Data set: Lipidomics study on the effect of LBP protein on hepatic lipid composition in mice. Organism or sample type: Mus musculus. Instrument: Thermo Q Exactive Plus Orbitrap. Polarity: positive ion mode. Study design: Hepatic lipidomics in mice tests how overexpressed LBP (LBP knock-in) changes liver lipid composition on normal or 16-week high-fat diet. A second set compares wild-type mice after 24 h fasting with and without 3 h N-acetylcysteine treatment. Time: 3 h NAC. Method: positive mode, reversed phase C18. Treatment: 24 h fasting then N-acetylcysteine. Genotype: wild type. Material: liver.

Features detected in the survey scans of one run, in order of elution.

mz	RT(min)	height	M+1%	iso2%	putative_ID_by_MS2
603.534	16.87	3.6e7	37	19	C39H71O4+
219.197	16.87	2.3e7	21	-
1735.567	16.87	1.9e7	136	78
551.502	16.87	1.7e7	30	-
219.447	16.87	1.4e7	-	-
778.763	16.88	1.9e8	61	17
761.737	16.88	9.6e7	53	14
929.834	16.88	6.3e7	87	-
806.795	16.88	1.3e7	-	-
902.815	16.90	1.2e9	62	24	TG 54:3, C57H104O6 [M+NH4]+
752.748	16.90	8.9e7	57	14	C48H98NO4+
735.722	16.90	6.0e7	50	14	C48H95O4+
986.910	16.90	2.1e7	68	24
972.894	16.90	1.5e7	83	-
910.820	16.92	2.5e7	67	-
884.804	16.94	3.9e7	69	-	C57H106NO5+
858.790	16.94	2.9e7	56	-	C55H104NO5+
952.831	16.98	1.9e7	69	-	C61H106O6 [M+NH4]+
890.815	17.01	1.4e8	63	22	TG 53:2, C56H104O6 [M+NH4]+
864.800	17.01	8.4e7	62	19	TG 51:1, C54H102O6 [M+NH4]+
954.846	17.01	7.2e7	68	-	TG 58:5, C61H108O6 [M+NH4]+
838.784	17.01	1.7e7	59	20	TG 49:0, C52H100O6 [M+NH4]+
860.805	17.03	1.1e8	62	21	C55H106NO5+
834.789	17.03	6.1e7	57	17	C53H100O5 [M+NH4]+
916.830	17.03	5.1e7	65	-	TG 55:3, C58H106O6 [M+NH4]+
886.820	17.07	4.0e7	65	-	C57H108NO5+
369.351	17.09	3.3e8	29	4	C27H45+
668.633	17.09	4.5e7	45	-	CE 18:1, C45H78O2 [M+NH4]+
1319.231	17.09	4.4e7	101	53
936.836	17.09	1.4e7	77	-
912.835	17.12	5.8e7	60	-	C59H106O5 [M+NH4]+
883.770	17.12	1.8e7	58	14	C55H104O6 [M+Na]+
878.815	17.14	1.5e9	62	21	TG 52:1, C55H104O6 [M+NH4]+
904.831	17.14	8.4e8	65	29	TG 54:2, C57H106O6 [M+NH4]+
930.846	17.14	1.1e8	67	-
962.909	17.14	3.3e7	65	30
948.893	17.14	2.7e7	68	22
605.550	17.14	2.5e7	43	9	C39H73O4+
579.534	17.14	2.5e7	43	9
577.518	17.14	1.8e7	47	-	C37H69O4+
